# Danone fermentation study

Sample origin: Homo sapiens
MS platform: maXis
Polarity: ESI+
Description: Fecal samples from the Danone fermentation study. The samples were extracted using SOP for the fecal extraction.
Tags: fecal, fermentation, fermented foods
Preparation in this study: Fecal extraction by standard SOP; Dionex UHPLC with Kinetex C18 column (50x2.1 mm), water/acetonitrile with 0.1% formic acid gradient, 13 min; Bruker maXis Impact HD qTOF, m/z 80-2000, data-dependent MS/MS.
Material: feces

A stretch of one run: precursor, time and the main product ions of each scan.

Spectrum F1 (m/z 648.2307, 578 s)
226.995 <27>, 305.926 <27>, 337.166 <140>, 338.173 <33>, 344.975 <24>, 496.930 <22>, 628.197 <26>, 628.501 <26>, 628.878 <281>, 629.213 <243>, 629.549 <191>, 629.881 <21>, 646.559 <64>, 648.229 <999>

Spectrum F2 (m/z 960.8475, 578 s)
158.994 <39>, 216.963 <50>, 226.994 <110>, 337.166 <38>, 735.630 <33>, 930.793 <204>, 931.297 <199>, 931.812 <410>, 932.324 <328>, 932.813 <151>, 933.352 <72>, 958.178 <41>, 958.240 <36>, 960.847 <999>

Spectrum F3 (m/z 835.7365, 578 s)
117.109 <109>, 226.995 <817>, 362.998 <197>, 430.997 <86>, 438.381 <89>, 467.394 <82>, 505.433 <77>, 567.002 <71>, 641.549 <86>, 702.988 <101>, 783.338 <75>, 783.690 <158>, 784.026 <100>, 835.736 <999>

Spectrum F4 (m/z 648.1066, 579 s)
99.077 <14>, 186.123 <17>, 226.953 <28>, 337.103 <92>, 621.416 <13>, 628.071 <30>, 628.415 <18>, 628.758 <159>, 629.090 <127>, 629.427 <66>, 629.760 <28>, 641.441 <15>, 646.427 <22>, 648.107 <999>

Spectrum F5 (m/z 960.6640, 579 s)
226.951 <127>, 337.108 <26>, 583.909 <17>, 873.088 <18>, 930.612 <160>, 931.119 <156>, 931.641 <251>, 932.147 <207>, 932.648 <70>, 933.155 <24>, 957.677 <25>, 958.708 <82>, 959.161 <28>, 960.661 <999>

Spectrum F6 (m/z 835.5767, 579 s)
99.080 <94>, 117.091 <85>, 158.962 <78>, 186.123 <84>, 226.951 <559>, 362.918 <145>, 430.913 <117>, 498.906 <138>, 525.353 <79>, 783.529 <180>, 783.866 <180>, 784.206 <181>, 833.101 <92>, 835.578 <999>

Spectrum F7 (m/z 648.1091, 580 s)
117.089 <16>, 226.953 <13>, 337.104 <85>, 389.249 <13>, 563.375 <13>, 621.425 <15>, 628.409 <16>, 628.763 <51>, 629.099 <68>, 629.434 <34>, 629.773 <13>, 646.404 <15>, 646.447 <17>, 648.109 <999>

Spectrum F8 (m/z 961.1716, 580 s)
90.976 <26>, 226.951 <61>, 907.621 <21>, 930.625 <121>, 931.132 <79>, 931.634 <123>, 932.142 <69>, 932.639 <48>, 958.195 <38>, 958.642 <18>, 958.693 <27>, 959.168 <19>, 959.662 <227>, 961.168 <999>

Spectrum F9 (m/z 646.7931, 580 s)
117.088 <293>, 267.179 <327>, 286.859 <293>, 305.867 <255>, 337.106 <999>, 344.903 <229>, 351.234 <252>, 447.290 <229>, 505.335 <406>, 621.422 <240>, 628.416 <282>, 628.767 <958>, 629.098 <263>, 646.791 <436>

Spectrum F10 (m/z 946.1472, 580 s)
158.963 <51>, 200.952 <42>, 226.950 <70>, 252.874 <61>, 389.257 <78>, 430.908 <51>, 447.294 <52>, 922.628 <120>, 923.139 <79>, 923.654 <55>, 943.657 <86>, 944.175 <50>, 944.645 <258>, 946.143 <999>

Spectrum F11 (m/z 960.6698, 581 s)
226.954 <28>, 371.241 <8>, 907.643 <9>, 930.622 <87>, 931.137 <58>, 931.645 <69>, 932.144 <33>, 932.662 <10>, 957.182 <15>, 957.667 <34>, 958.185 <33>, 958.327 <10>, 958.692 <36>, 960.669 <999>

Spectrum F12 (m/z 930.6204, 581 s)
87.044 <46>, 158.964 <24>, 216.921 <21>, 226.951 <38>, 445.274 <14>, 878.606 <16>, 885.103 <14>, 907.625 <80>, 908.120 <64>, 908.625 <53>, 909.127 <23>, 928.149 <41>, 928.652 <56>, 930.623 <999>

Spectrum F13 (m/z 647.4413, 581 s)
186.121 <40>, 313.203 <46>, 337.105 <201>, 380.245 <56>, 389.252 <53>, 447.292 <73>, 505.344 <43>, 563.376 <49>, 564.382 <40>, 621.422 <70>, 628.077 <40>, 628.762 <59>, 629.100 <78>, 647.437 <999>

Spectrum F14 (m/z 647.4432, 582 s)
81.032 <54>, 99.081 <37>, 117.090 <55>, 175.136 <31>, 226.952 <42>, 244.165 <47>, 248.184 <39>, 337.104 <159>, 389.252 <42>, 563.374 <38>, 628.407 <44>, 628.759 <54>, 629.095 <42>, 647.439 <999>

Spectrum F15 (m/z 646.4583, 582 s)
175.133 <813>, 226.950 <567>, 267.178 <894>, 306.210 <679>, 313.199 <976>, 325.222 <999>, 337.108 <753>, 389.255 <910>, 438.290 <671>, 447.292 <857>, 505.338 <783>, 619.406 <760>, 621.428 <805>, 646.462 <842>

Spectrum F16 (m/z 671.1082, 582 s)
226.949 <90>, 430.908 <44>, 647.447 <68>, 647.775 <236>, 648.110 <912>, 648.444 <999>, 648.654 <44>, 648.780 <405>, 649.117 <273>, 649.449 <79>, 668.108 <47>, 668.166 <53>, 669.434 <323>, 669.504 <51>

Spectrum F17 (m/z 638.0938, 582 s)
117.092 <109>, 158.964 <173>, 186.123 <116>, 226.951 <266>, 244.165 <54>, 248.165 <67>, 322.204 <55>, 362.926 <215>, 380.244 <60>, 389.251 <56>, 430.916 <83>, 496.329 <50>, 524.847 <53>, 638.093 <999>

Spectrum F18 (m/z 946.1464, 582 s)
117.090 <60>, 175.136 <66>, 215.148 <71>, 226.955 <103>, 244.169 <71>, 737.501 <69>, 795.562 <76>, 911.633 <59>, 922.659 <56>, 923.139 <189>, 923.637 <51>, 943.667 <83>, 944.637 <153>, 946.148 <999>

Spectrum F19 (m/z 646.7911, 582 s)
99.080 <683>, 117.093 <564>, 175.132 <487>, 186.122 <667>, 215.147 <535>, 247.828 <857>, 267.179 <999>, 273.187 <522>, 325.222 <586>, 337.102 <716>, 447.292 <602>, 467.305 <786>, 505.333 <483>, 563.377 <500>

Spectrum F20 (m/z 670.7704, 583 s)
158.963 <30>, 226.922 <30>, 226.951 <57>, 647.440 <79>, 647.771 <96>, 647.903 <30>, 648.110 <759>, 648.445 <999>, 648.778 <452>, 649.118 <221>, 649.441 <48>, 649.486 <40>, 667.446 <51>, 667.786 <54>

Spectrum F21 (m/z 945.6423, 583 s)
117.092 <43>, 158.963 <33>, 216.922 <38>, 226.950 <144>, 447.307 <37>, 679.457 <41>, 795.539 <37>, 893.625 <33>, 903.634 <34>, 922.647 <83>, 923.126 <84>, 943.155 <39>, 943.672 <61>, 945.646 <999>

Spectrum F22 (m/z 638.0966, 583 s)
90.977 <90>, 158.963 <292>, 226.952 <393>, 247.832 <97>, 267.173 <82>, 305.872 <91>, 362.920 <149>, 430.913 <143>, 438.289 <85>, 447.287 <122>, 467.318 <91>, 505.337 <102>, 623.097 <123>, 638.094 <999>

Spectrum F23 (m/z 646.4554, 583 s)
157.104 <469>, 186.124 <696>, 215.145 <528>, 247.829 <699>, 267.180 <769>, 337.104 <979>, 389.250 <502>, 409.267 <497>, 447.294 <981>, 496.336 <539>, 505.332 <611>, 563.384 <489>, 621.417 <494>, 646.447 <999>

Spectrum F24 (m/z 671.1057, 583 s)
226.951 <117>, 362.931 <28>, 628.412 <31>, 647.439 <55>, 647.774 <57>, 648.108 <837>, 648.446 <999>, 648.777 <465>, 649.109 <231>, 649.444 <91>, 649.548 <28>, 649.785 <56>, 667.421 <31>, 669.434 <183>

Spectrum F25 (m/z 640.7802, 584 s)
215.145 <81>, 247.826 <142>, 371.241 <95>, 409.267 <97>, 438.286 <128>, 448.302 <102>, 467.309 <163>, 637.191 <302>, 637.440 <279>, 637.686 <168>, 638.091 <742>, 638.427 <999>, 638.764 <519>, 639.094 <294>

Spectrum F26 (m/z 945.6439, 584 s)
99.078 <46>, 115.076 <33>, 175.130 <38>, 226.951 <123>, 244.167 <40>, 273.187 <43>, 737.495 <39>, 911.626 <35>, 922.635 <85>, 923.132 <46>, 923.651 <48>, 941.634 <38>, 943.162 <47>, 945.644 <999>

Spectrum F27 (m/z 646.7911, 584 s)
99.080 <544>, 115.076 <416>, 175.133 <669>, 244.167 <598>, 247.830 <500>, 267.178 <775>, 325.216 <763>, 337.105 <999>, 380.247 <613>, 447.292 <568>, 505.332 <426>, 563.378 <563>, 621.415 <615>, 646.783 <957>

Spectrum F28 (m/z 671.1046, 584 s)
226.947 <47>, 647.436 <71>, 647.773 <122>, 648.109 <999>, 648.256 <42>, 648.385 <52>, 648.444 <984>, 648.776 <663>, 649.113 <292>, 649.409 <44>, 649.449 <85>, 649.752 <36>, 667.446 <39>, 669.431 <202>

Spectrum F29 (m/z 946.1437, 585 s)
99.079 <57>, 117.091 <97>, 175.135 <59>, 226.950 <107>, 273.187 <55>, 302.205 <73>, 331.226 <51>, 621.419 <74>, 795.538 <73>, 922.643 <85>, 923.158 <81>, 943.178 <88>, 944.634 <50>, 946.148 <999>

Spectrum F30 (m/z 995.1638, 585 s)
216.922 <44>, 226.950 <156>, 337.105 <72>, 362.926 <29>, 389.245 <36>, 656.788 <26>, 960.155 <45>, 960.669 <999>, 961.170 <771>, 961.531 <27>, 961.670 <539>, 962.167 <206>, 962.674 <88>, 995.162 <84>

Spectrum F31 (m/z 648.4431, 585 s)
215.142 <6>, 247.830 <11>, 267.176 <8>, 337.103 <10>, 380.247 <5>, 389.250 <9>, 409.266 <6>, 447.290 <7>, 505.338 <5>, 621.414 <6>, 646.441 <5>, 646.788 <8>, 648.443 <999>

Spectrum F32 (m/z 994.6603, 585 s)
158.963 <43>, 226.951 <97>, 337.105 <28>, 362.927 <30>, 959.652 <55>, 960.152 <54>, 960.667 <999>, 961.171 <947>, 961.671 <580>, 962.181 <211>, 962.677 <88>, 963.164 <53>, 990.682 <37>, 991.160 <43>

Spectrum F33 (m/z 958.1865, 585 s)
158.964 <204>, 226.953 <310>, 389.251 <405>, 447.292 <213>, 448.296 <189>, 505.339 <219>, 563.377 <379>, 621.416 <187>, 679.461 <428>, 737.502 <400>, 795.543 <202>, 796.547 <190>, 853.589 <219>, 958.189 <999>

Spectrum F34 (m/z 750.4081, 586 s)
158.964 <54>, 226.950 <66>, 387.204 <41>, 693.357 <137>, 694.351 <80>, 695.351 <58>, 696.337 <45>, 709.316 <47>, 709.383 <999>, 710.388 <348>, 711.376 <313>, 712.385 <119>, 713.387 <40>, 747.481 <56>

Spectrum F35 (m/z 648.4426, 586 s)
117.092 <6>, 175.131 <5>, 247.832 <5>, 305.871 <6>, 337.104 <12>, 447.296 <5>, 505.339 <5>, 621.423 <7>, 646.423 <6>, 648.442 <999>

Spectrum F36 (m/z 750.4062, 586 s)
158.965 <53>, 226.951 <53>, 243.946 <36>, 648.107 <61>, 653.325 <37>, 677.311 <32>, 693.352 <113>, 695.356 <87>, 709.382 <999>, 710.386 <426>, 711.382 <456>, 712.379 <176>, 713.386 <53>, 747.483 <92>

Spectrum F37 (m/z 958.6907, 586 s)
175.134 <160>, 226.949 <288>, 389.248 <224>, 447.297 <247>, 503.327 <157>, 505.335 <303>, 621.422 <185>, 679.460 <248>, 737.502 <380>, 795.542 <311>, 911.618 <167>, 936.640 <191>, 957.175 <201>, 958.693 <999>

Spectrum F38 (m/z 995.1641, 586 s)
226.950 <143>, 337.105 <63>, 959.628 <59>, 960.152 <93>, 960.584 <46>, 960.668 <999>, 960.973 <39>, 961.170 <922>, 961.674 <466>, 962.124 <57>, 962.179 <225>, 962.676 <59>, 963.194 <55>, 995.178 <40>

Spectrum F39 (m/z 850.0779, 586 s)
226.950 <158>, 243.938 <48>, 447.897 <55>, 648.117 <65>, 798.044 <62>, 805.525 <52>, 806.535 <65>, 826.572 <62>, 835.961 <59>, 846.919 <70>, 847.106 <92>, 847.586 <124>, 848.101 <79>, 850.073 <999>

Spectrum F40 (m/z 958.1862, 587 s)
117.090 <143>, 389.255 <96>, 447.294 <147>, 505.335 <141>, 563.370 <137>, 621.412 <154>, 679.455 <164>, 680.464 <119>, 737.502 <238>, 795.540 <124>, 796.546 <98>, 936.649 <132>, 937.144 <116>, 958.190 <999>

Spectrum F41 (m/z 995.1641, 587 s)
226.951 <175>, 294.939 <36>, 337.104 <83>, 959.642 <151>, 960.146 <111>, 960.543 <44>, 960.669 <999>, 961.082 <51>, 961.171 <932>, 961.666 <465>, 962.175 <224>, 962.677 <97>, 963.169 <38>, 995.169 <36>

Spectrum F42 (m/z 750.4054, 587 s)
158.962 <46>, 219.097 <63>, 226.953 <74>, 331.149 <68>, 447.910 <48>, 693.353 <115>, 694.353 <78>, 695.341 <51>, 709.381 <999>, 710.385 <446>, 711.381 <482>, 712.385 <189>, 747.480 <44>, 748.512 <40>

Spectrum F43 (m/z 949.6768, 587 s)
117.090 <244>, 226.950 <278>, 302.207 <214>, 360.252 <168>, 505.344 <166>, 563.380 <207>, 737.511 <204>, 738.510 <131>, 795.547 <141>, 911.640 <141>, 945.641 <832>, 946.147 <999>, 946.645 <498>, 947.148 <244>

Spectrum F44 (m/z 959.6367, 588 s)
87.043 <45>, 226.949 <85>, 505.337 <45>, 563.378 <60>, 621.433 <59>, 679.459 <68>, 737.510 <70>, 853.587 <52>, 936.639 <57>, 937.143 <50>, 937.640 <40>, 957.170 <91>, 957.670 <70>, 959.643 <999>

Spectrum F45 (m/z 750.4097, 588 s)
158.962 <54>, 226.952 <96>, 331.142 <46>, 449.133 <43>, 471.150 <42>, 693.351 <160>, 694.361 <50>, 695.351 <46>, 696.352 <38>, 709.382 <999>, 710.386 <333>, 711.380 <410>, 712.386 <170>, 747.484 <66>

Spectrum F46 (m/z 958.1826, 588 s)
226.950 <210>, 389.245 <299>, 447.287 <286>, 563.385 <305>, 621.418 <218>, 679.456 <302>, 737.501 <322>, 795.528 <264>, 853.595 <227>, 936.634 <311>, 937.141 <291>, 937.642 <416>, 938.147 <197>, 958.195 <999>

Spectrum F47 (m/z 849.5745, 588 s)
99.081 <82>, 158.963 <119>, 226.951 <276>, 783.850 <59>, 815.049 <62>, 828.566 <73>, 845.568 <70>, 846.047 <62>, 846.539 <60>, 846.586 <58>, 846.914 <67>, 847.108 <96>, 847.589 <85>, 849.573 <999>

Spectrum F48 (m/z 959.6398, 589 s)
87.046 <24>, 226.949 <48>, 505.329 <29>, 621.420 <37>, 679.467 <29>, 737.501 <39>, 795.542 <31>, 853.587 <30>, 936.635 <56>, 937.131 <61>, 937.643 <29>, 957.166 <83>, 957.675 <71>, 959.644 <999>

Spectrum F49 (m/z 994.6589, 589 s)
226.953 <152>, 337.109 <58>, 959.643 <169>, 960.149 <225>, 960.665 <999>, 961.170 <963>, 961.670 <479>, 962.165 <284>, 962.671 <98>, 963.184 <61>, 990.193 <66>, 990.699 <86>, 991.184 <59>, 994.660 <66>

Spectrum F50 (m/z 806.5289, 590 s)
226.951 <334>, 362.925 <65>, 430.912 <98>, 498.915 <66>, 783.539 <999>, 783.875 <881>, 784.208 <919>, 784.539 <480>, 784.884 <117>, 785.218 <74>, 802.532 <77>, 802.882 <222>, 803.552 <87>, 806.538 <67>

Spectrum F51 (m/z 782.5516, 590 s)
99.081 <639>, 226.950 <594>, 305.874 <454>, 389.252 <450>, 409.271 <486>, 447.293 <504>, 496.333 <490>, 554.867 <450>, 621.406 <544>, 679.453 <549>, 737.494 <517>, 779.507 <823>, 780.517 <549>, 782.561 <999>

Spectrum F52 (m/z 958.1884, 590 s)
87.043 <366>, 226.953 <273>, 563.379 <293>, 621.421 <283>, 679.456 <326>, 737.501 <299>, 795.537 <303>, 853.583 <362>, 911.623 <261>, 936.641 <868>, 937.135 <803>, 937.639 <344>, 938.140 <303>, 958.182 <999>

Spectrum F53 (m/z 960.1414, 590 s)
226.951 <51>, 389.253 <19>, 447.307 <23>, 679.465 <18>, 737.507 <20>, 853.578 <18>, 911.631 <23>, 936.641 <37>, 937.138 <63>, 937.647 <45>, 957.159 <38>, 957.669 <66>, 958.190 <149>, 960.143 <999>

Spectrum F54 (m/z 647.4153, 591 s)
101.096 <342>, 175.133 <461>, 186.126 <417>, 226.952 <347>, 267.180 <893>, 313.200 <397>, 337.106 <999>, 371.237 <528>, 389.254 <577>, 409.269 <379>, 447.290 <307>, 467.312 <325>, 505.331 <337>, 621.422 <811>

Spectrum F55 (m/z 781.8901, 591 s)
175.133 <526>, 226.957 <544>, 325.216 <584>, 438.305 <497>, 447.293 <689>, 467.810 <578>, 505.329 <555>, 525.355 <619>, 554.372 <631>, 563.379 <532>, 679.456 <678>, 778.669 <532>, 779.512 <689>, 781.883 <999>

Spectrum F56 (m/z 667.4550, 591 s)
117.090 <45>, 158.966 <66>, 162.992 <36>, 226.951 <267>, 273.183 <31>, 362.929 <129>, 430.916 <90>, 647.762 <32>, 648.111 <630>, 648.441 <444>, 648.776 <345>, 649.112 <92>, 649.455 <61>, 667.457 <999>

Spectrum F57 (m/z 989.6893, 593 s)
158.962 <43>, 226.950 <130>, 362.929 <35>, 936.633 <33>, 937.150 <34>, 959.634 <118>, 960.147 <102>, 960.663 <279>, 961.179 <108>, 961.666 <50>, 962.172 <29>, 987.158 <33>, 987.694 <50>, 989.685 <999>

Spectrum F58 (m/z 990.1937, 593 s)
216.925 <25>, 226.950 <162>, 953.156 <26>, 959.637 <102>, 960.134 <110>, 960.669 <215>, 961.170 <157>, 961.672 <106>, 962.176 <32>, 987.211 <27>, 987.712 <33>, 988.223 <58>, 988.680 <394>, 990.189 <999>

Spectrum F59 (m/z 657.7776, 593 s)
90.977 <59>, 158.965 <97>, 216.923 <110>, 226.949 <191>, 227.954 <56>, 305.202 <49>, 313.197 <46>, 380.254 <74>, 429.283 <52>, 466.804 <54>, 467.285 <49>, 654.110 <51>, 655.425 <73>, 657.777 <999>

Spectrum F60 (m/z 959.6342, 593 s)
87.042 <19>, 117.093 <22>, 157.124 <21>, 226.954 <66>, 255.161 <18>, 420.888 <21>, 621.424 <19>, 679.452 <34>, 936.645 <86>, 937.143 <90>, 937.643 <53>, 957.165 <51>, 957.653 <56>, 959.641 <999>

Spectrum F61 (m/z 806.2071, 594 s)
226.950 <314>, 362.921 <91>, 430.911 <130>, 498.899 <69>, 783.544 <847>, 783.875 <999>, 784.210 <855>, 784.546 <267>, 784.883 <234>, 802.205 <70>, 802.536 <302>, 802.878 <242>, 803.215 <195>, 803.546 <170>

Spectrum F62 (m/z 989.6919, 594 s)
158.962 <20>, 216.918 <21>, 226.950 <115>, 362.931 <19>, 566.883 <15>, 959.644 <50>, 960.147 <49>, 960.662 <100>, 961.175 <73>, 962.175 <17>, 987.208 <61>, 987.638 <17>, 987.718 <43>, 989.691 <999>

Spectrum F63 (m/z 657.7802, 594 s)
117.089 <92>, 158.960 <74>, 226.955 <61>, 294.940 <49>, 313.194 <56>, 360.255 <87>, 389.253 <75>, 438.280 <54>, 447.281 <70>, 467.310 <55>, 554.376 <54>, 621.417 <50>, 637.426 <61>, 657.776 <999>

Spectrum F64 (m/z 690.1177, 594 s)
216.923 <168>, 226.949 <189>, 648.115 <125>, 666.784 <350>, 667.114 <173>, 667.455 <994>, 667.791 <840>, 668.127 <999>, 668.218 <96>, 668.462 <263>, 669.130 <76>, 686.443 <180>, 686.791 <164>, 687.453 <106>

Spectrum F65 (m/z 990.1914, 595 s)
226.952 <28>, 362.923 <16>, 959.638 <27>, 960.146 <30>, 960.656 <61>, 961.173 <37>, 961.667 <20>, 986.704 <16>, 987.210 <42>, 987.706 <52>, 988.088 <16>, 988.193 <27>, 988.678 <185>, 990.189 <999>

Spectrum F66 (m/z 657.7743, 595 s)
81.030 <70>, 99.080 <74>, 115.076 <81>, 186.125 <88>, 226.949 <75>, 247.835 <69>, 267.175 <67>, 342.220 <66>, 371.233 <67>, 389.254 <70>, 408.261 <120>, 447.288 <68>, 655.451 <108>, 657.774 <999>

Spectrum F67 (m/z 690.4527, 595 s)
226.951 <314>, 666.784 <207>, 667.117 <177>, 667.457 <993>, 667.793 <999>, 668.121 <676>, 668.461 <279>, 668.695 <61>, 668.799 <111>, 669.144 <168>, 686.457 <63>, 686.777 <56>, 687.143 <91>, 687.454 <59>

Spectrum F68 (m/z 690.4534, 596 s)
158.965 <42>, 226.951 <150>, 666.783 <157>, 667.118 <172>, 667.457 <999>, 667.792 <996>, 668.126 <610>, 668.457 <273>, 668.806 <57>, 669.135 <43>, 687.384 <40>, 687.450 <68>, 687.510 <48>, 690.446 <71>

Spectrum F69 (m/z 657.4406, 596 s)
99.080 <66>, 117.091 <79>, 216.921 <70>, 226.946 <65>, 244.167 <78>, 247.828 <70>, 267.176 <170>, 313.199 <64>, 389.255 <69>, 409.266 <126>, 438.289 <90>, 467.316 <79>, 496.332 <69>, 657.442 <999>

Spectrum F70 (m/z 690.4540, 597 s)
226.952 <89>, 666.775 <138>, 667.120 <85>, 667.455 <781>, 667.644 <31>, 667.792 <999>, 668.028 <34>, 668.125 <581>, 668.460 <346>, 668.794 <119>, 669.134 <65>, 686.794 <31>, 687.136 <29>, 687.447 <26>

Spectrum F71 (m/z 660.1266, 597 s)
117.091 <100>, 157.126 <95>, 186.125 <155>, 226.954 <183>, 244.163 <110>, 267.176 <84>, 273.193 <105>, 380.245 <126>, 438.285 <133>, 496.329 <121>, 657.441 <901>, 657.777 <999>, 658.109 <605>, 658.453 <361>

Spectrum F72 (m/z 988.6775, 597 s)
175.134 <50>, 226.947 <156>, 331.208 <49>, 564.395 <81>, 603.411 <52>, 795.550 <59>, 853.586 <49>, 959.643 <102>, 960.140 <72>, 960.666 <88>, 965.676 <79>, 969.661 <64>, 986.691 <57>, 988.674 <999>

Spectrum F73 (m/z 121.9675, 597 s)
81.070 <59>, 120.078 <39>, 121.966 <999>

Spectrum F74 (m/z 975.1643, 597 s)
117.090 <79>, 158.965 <154>, 226.951 <587>, 362.921 <148>, 430.916 <124>, 447.295 <107>, 498.910 <90>, 505.348 <65>, 566.890 <76>, 679.451 <71>, 952.158 <89>, 952.664 <103>, 972.183 <88>, 975.166 <999>

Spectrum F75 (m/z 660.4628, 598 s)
175.134 <162>, 247.827 <213>, 267.181 <112>, 380.254 <124>, 409.266 <193>, 438.279 <171>, 447.291 <204>, 467.308 <189>, 505.336 <117>, 563.382 <129>, 657.442 <840>, 657.776 <999>, 658.113 <765>, 658.445 <344>

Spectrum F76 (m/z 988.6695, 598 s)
87.045 <43>, 226.948 <205>, 362.922 <61>, 430.918 <41>, 563.381 <47>, 679.455 <91>, 737.501 <55>, 738.496 <40>, 795.541 <39>, 854.583 <40>, 965.657 <75>, 986.195 <82>, 986.694 <67>, 988.668 <999>

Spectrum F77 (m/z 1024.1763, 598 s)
158.963 <67>, 226.950 <238>, 365.139 <80>, 783.547 <63>, 960.145 <49>, 988.663 <135>, 989.161 <105>, 989.692 <782>, 990.192 <999>, 990.695 <469>, 991.191 <162>, 992.205 <58>, 1020.195 <49>, 1024.164 <59>

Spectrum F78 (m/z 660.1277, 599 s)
81.032 <140>, 99.079 <138>, 117.092 <202>, 244.169 <134>, 247.829 <167>, 267.175 <190>, 273.188 <130>, 389.249 <150>, 438.287 <170>, 467.307 <156>, 657.444 <786>, 657.772 <999>, 658.111 <603>, 658.444 <305>

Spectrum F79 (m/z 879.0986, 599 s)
158.961 <85>, 200.953 <100>, 226.951 <198>, 274.193 <55>, 783.885 <62>, 844.053 <71>, 844.911 <87>, 855.591 <123>, 856.095 <60>, 856.601 <84>, 860.595 <71>, 875.931 <118>, 876.634 <112>, 879.101 <999>

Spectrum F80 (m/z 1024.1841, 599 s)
158.964 <62>, 216.920 <68>, 226.951 <164>, 227.959 <46>, 447.897 <47>, 783.874 <66>, 988.669 <196>, 989.168 <174>, 989.689 <999>, 990.191 <891>, 990.695 <437>, 991.201 <178>, 991.695 <118>, 992.194 <71>

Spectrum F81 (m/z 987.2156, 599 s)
226.951 <999>, 430.911 <188>, 447.293 <221>, 563.375 <227>, 621.418 <257>, 680.463 <197>, 737.508 <343>, 738.510 <212>, 795.559 <307>, 911.633 <265>, 965.655 <331>, 966.177 <253>, 969.668 <268>, 987.214 <987>

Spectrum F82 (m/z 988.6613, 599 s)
226.949 <73>, 505.329 <44>, 621.412 <47>, 679.467 <47>, 737.503 <43>, 738.507 <39>, 795.548 <59>, 960.129 <36>, 965.663 <89>, 966.168 <66>, 966.215 <31>, 966.661 <47>, 986.186 <64>, 988.667 <999>

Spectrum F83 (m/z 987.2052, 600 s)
87.044 <495>, 226.947 <765>, 389.252 <360>, 563.370 <309>, 621.419 <360>, 737.495 <213>, 795.544 <336>, 853.588 <273>, 912.613 <192>, 965.669 <369>, 966.160 <510>, 966.662 <180>, 967.162 <225>, 987.203 <999>

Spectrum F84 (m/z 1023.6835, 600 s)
158.963 <53>, 226.952 <218>, 362.925 <61>, 365.135 <54>, 498.909 <50>, 988.657 <182>, 989.162 <256>, 989.682 <813>, 990.189 <999>, 990.697 <624>, 991.194 <229>, 991.684 <56>, 1019.702 <67>, 1023.688 <115>

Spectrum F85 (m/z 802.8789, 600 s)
158.963 <73>, 226.952 <515>, 362.927 <132>, 430.921 <83>, 498.902 <120>, 667.793 <91>, 783.541 <822>, 783.877 <784>, 784.213 <717>, 784.554 <361>, 800.556 <73>, 800.892 <91>, 801.238 <61>, 802.883 <999>

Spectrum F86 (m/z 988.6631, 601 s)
226.950 <67>, 447.290 <41>, 622.434 <32>, 679.458 <31>, 737.504 <57>, 738.510 <31>, 795.552 <36>, 853.572 <30>, 965.667 <69>, 966.163 <97>, 966.669 <54>, 986.195 <41>, 986.689 <56>, 988.666 <999>

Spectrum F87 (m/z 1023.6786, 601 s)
226.952 <234>, 362.928 <66>, 430.910 <54>, 447.898 <46>, 988.306 <50>, 988.665 <263>, 989.166 <198>, 989.687 <999>, 990.190 <944>, 990.688 <400>, 991.184 <233>, 991.691 <139>, 1019.695 <49>, 1023.680 <69>

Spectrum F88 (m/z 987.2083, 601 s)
87.043 <452>, 226.950 <462>, 447.287 <523>, 505.340 <350>, 621.424 <537>, 679.454 <380>, 737.502 <380>, 795.549 <343>, 853.604 <333>, 965.673 <788>, 966.161 <734>, 966.674 <428>, 967.169 <380>, 987.219 <999>

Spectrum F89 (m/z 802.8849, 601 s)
158.965 <147>, 226.950 <720>, 362.927 <97>, 430.912 <201>, 498.897 <138>, 667.796 <115>, 783.544 <909>, 783.883 <980>, 784.210 <708>, 784.554 <322>, 800.549 <114>, 800.888 <83>, 801.270 <104>, 802.880 <999>

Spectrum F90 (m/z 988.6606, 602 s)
226.951 <48>, 430.908 <38>, 621.424 <38>, 679.457 <39>, 737.502 <54>, 795.546 <42>, 853.587 <42>, 911.636 <38>, 965.662 <75>, 966.161 <77>, 966.664 <56>, 986.191 <52>, 986.694 <61>, 988.664 <999>

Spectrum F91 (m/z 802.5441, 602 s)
158.963 <216>, 226.952 <625>, 294.936 <109>, 362.924 <193>, 430.917 <172>, 498.900 <246>, 566.891 <110>, 667.777 <105>, 783.535 <763>, 783.877 <914>, 784.207 <739>, 784.540 <491>, 784.888 <224>, 802.542 <999>
